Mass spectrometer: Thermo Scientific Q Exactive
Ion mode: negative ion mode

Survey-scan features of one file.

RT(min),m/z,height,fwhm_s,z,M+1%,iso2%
2.69,117.004,5.1e4,19,-,-,-
2.69,96.009,4.1e4,84,-,-,-
2.69,182.988,3.8e4,14,-,-,-
2.69,251.013,3.7e4,5,-,-,-
2.70,151.040,2.0e5,18,-,-,-
2.70,130.944,2.0e5,10,-,-,-
2.70,200.093,1.4e5,6,-,-,-
2.70,127.004,1.1e5,9,-,-,-
2.70,164.072,8.2e4,5,-,-,-
2.70,118.918,7.5e4,7,-,-,-
2.70,155.071,7.3e4,26,-,-,-
2.70,90.028,7.0e4,30,-,-,-
2.70,156.103,6.8e4,13,-,-,-
2.70,159.066,6.7e4,12,-,-,-
2.70,239.129,5.8e4,11,-,-,-
2.70,506.196,5.7e4,3,-,-,-
2.70,448.174,5.5e4,5,-,-,-
2.70,136.016,3.9e4,10,-,-,-
2.71,115.007,1.3e5,88,-,-,-
2.71,105.979,7.9e4,5,-,-,-
2.71,196.025,7.1e4,6,-,-,-
2.71,168.066,6.9e4,14,-,-,-
2.71,197.020,6.9e4,16,-,-,-
2.71,100.004,6.4e4,46,-,-,-
2.71,201.067,5.8e4,5,-,-,-
2.71,116.934,5.8e4,3,-,-,-
2.71,141.056,4.7e4,48,-,-,-
2.71,171.020,4.4e4,37,-,-,-
2.71,176.072,4.0e4,7,-,-,-
2.71,512.289,3.8e4,6,-,-,-
2.71,154.015,1.7e5,19,-,-,-
2.71,107.050,1.0e5,10,-,-,-
2.71,122.025,8.5e4,5,-,-,-
2.71,405.286,5.0e4,6,-,-,-
2.71,112.040,5.0e4,39,-,-,-
2.71,213.052,4.7e4,6,-,-,-
2.71,94.951,4.3e4,16,-,-,-
2.71,132.923,4.1e4,5,-,-,-
2.71,200.986,4.1e4,9,-,-,-
2.71,131.035,3.9e4,51,-,-,-
2.71,111.045,3.8e4,30,-,-,-
2.71,120.909,3.8e4,5,-,-,-
2.72,101.024,4.3e5,30,-,-,-
2.72,225.062,2.7e5,5,-,-,-
2.72,182.046,2.4e5,19,1,11,-
2.72,218.046,1.9e5,5,-,-,-
2.72,131.071,1.8e5,6,-,-,-
2.72,187.097,1.4e5,8,-,-,-
2.72,149.009,1.1e5,6,-,-,-
2.72,183.005,1.1e5,86,-,-,-
2.72,166.014,1.0e5,20,-,-,-
2.72,180.030,6.8e4,7,-,-,-
2.72,99.926,6.8e4,14,-,-,-
2.72,199.134,6.5e4,10,-,-,-
2.72,143.990,6.0e4,8,-,-,-
2.72,199.097,5.4e4,8,-,-,-
2.72,145.050,5.2e4,6,-,-,-
2.72,177.997,4.6e4,7,-,-,-
2.72,173.082,4.3e4,10,-,-,-
2.72,126.056,4.1e4,17,-,-,-
2.73,142.917,3.7e5,15,-,-,-
2.73,140.919,3.3e5,16,-,-,-
2.73,491.359,3.2e5,6,1,27,-
2.73,130.066,1.7e5,6,-,-,-
2.73,137.024,1.0e5,15,-,-,-
2.73,117.056,1.0e5,46,-,-,-
2.73,146.061,1.0e5,5,-,-,-
2.73,181.018,8.0e4,6,-,-,-
2.73,78.941,5.7e4,5,-,-,-
2.73,285.207,5.3e4,9,-,-,-
2.73,217.042,4.6e4,4,-,-,-
2.74,395.244,1.5e5,5,1,23,-
2.74,185.082,9.2e4,17,-,-,-
2.74,196.994,9.0e4,14,-,-,-
2.74,183.066,4.9e4,11,-,-,-
2.74,134.036,3.7e4,13,-,-,-
2.75,155.108,6.5e4,60,-,-,-
2.76,466.302,3.8e4,5,-,-,-
2.77,121.072,7.9e4,9,-,-,-
2.77,195.033,6.7e4,6,-,-,-
2.78,108.022,1.1e5,10,-,-,-
2.79,120.987,8.6e4,10,-,-,-
2.79,217.062,6.2e4,5,-,-,-
2.79,116.051,6.1e4,12,-,-,-
2.79,167.035,4.9e4,13,-,-,-
2.79,136.016,4.9e4,20,-,-,-
2.81,90.019,5.7e4,41,-,-,-
2.82,122.025,8.6e4,25,-,-,-
2.82,389.539,8.0e4,5,1,23,-
2.82,120.987,6.8e4,5,-,-,-
2.82,165.019,6.7e4,19,-,-,-
2.82,299.027,4.3e4,7,-,-,-
2.82,417.598,4.1e4,5,-,-,-
2.83,885.549,3.3e5,6,1,53,16
2.83,252.884,1.5e5,17,-,-,-
2.83,514.284,1.3e5,5,1,24,-
2.83,336.899,8.6e4,15,-,-,-
2.83,128.072,7.2e4,9,-,-,-
2.83,121.072,5.2e4,25,-,-,-
2.83,277.156,5.1e4,6,-,-,-
